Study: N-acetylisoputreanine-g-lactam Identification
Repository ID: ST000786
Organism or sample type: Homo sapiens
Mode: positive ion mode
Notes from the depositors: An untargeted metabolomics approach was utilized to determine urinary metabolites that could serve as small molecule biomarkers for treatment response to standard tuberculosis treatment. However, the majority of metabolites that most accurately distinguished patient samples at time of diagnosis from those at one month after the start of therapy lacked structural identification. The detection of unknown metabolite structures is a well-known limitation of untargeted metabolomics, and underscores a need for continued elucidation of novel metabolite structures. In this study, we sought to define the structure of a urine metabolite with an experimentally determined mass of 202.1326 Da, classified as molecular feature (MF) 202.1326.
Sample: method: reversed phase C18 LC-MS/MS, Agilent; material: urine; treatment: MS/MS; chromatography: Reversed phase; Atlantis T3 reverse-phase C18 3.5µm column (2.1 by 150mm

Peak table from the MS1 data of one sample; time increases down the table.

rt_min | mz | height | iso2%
26.66 | 289.221 | 2.2e4 | -
26.66 | 211.136 | 1.3e4 | -
26.68 | 435.170 | 2.3e4 | -
26.68 | 163.079 | 1.7e4 | -
26.68 | 467.098 | 1.3e4 | -
26.68 | 397.128 | 1.1e4 | -
26.69 | 143.108 | 2.0e4 | -
26.69 | 155.107 | 1.2e4 | -
26.69 | 125.096 | 1.1e4 | -
26.69 | 285.139 | 1.0e4 | -
26.69 | 478.204 | 9.6e3 | -
26.70 | 223.083 | 2.1e4 | -
26.70 | 62.046 | 1.2e4 | -
26.71 | 370.227 | 2.0e4 | -
26.71 | 251.135 | 1.7e4 | -
26.71 | 399.174 | 1.4e4 | -
26.72 | 274.205 | 4.4e4 | -
26.72 | 287.153 | 9.8e3 | -
26.74 | 290.184 | 3.1e4 | -
26.75 | 192.126 | 7.1e4 | 4
26.75 | 181.089 | 5.7e4 | -
26.75 | 217.112 | 4.4e4 | -
26.75 | 197.083 | 4.2e4 | -
26.75 | 428.143 | 1.1e4 | -
26.76 | 235.133 | 2.6e4 | -
26.76 | 458.209 | 2.0e4 | -
26.76 | 153.095 | 1.2e4 | -
26.78 | 111.081 | 1.5e4 | -
26.78 | 481.217 | 1.1e4 | -
26.79 | 201.115 | 6.3e4 | -
26.79 | 183.104 | 5.1e4 | -
26.79 | 286.203 | 2.2e4 | -
26.79 | 236.150 | 1.7e4 | -
26.79 | 318.230 | 1.4e4 | -
26.79 | 241.113 | 1.2e4 | -
26.79 | 165.095 | 1.1e4 | -
26.80 | 148.042 | 1.2e4 | -
26.81 | 353.316 | 1.4e4 | -
26.81 | 166.054 | 1.3e4 | -
26.82 | 360.237 | 1.8e4 | -
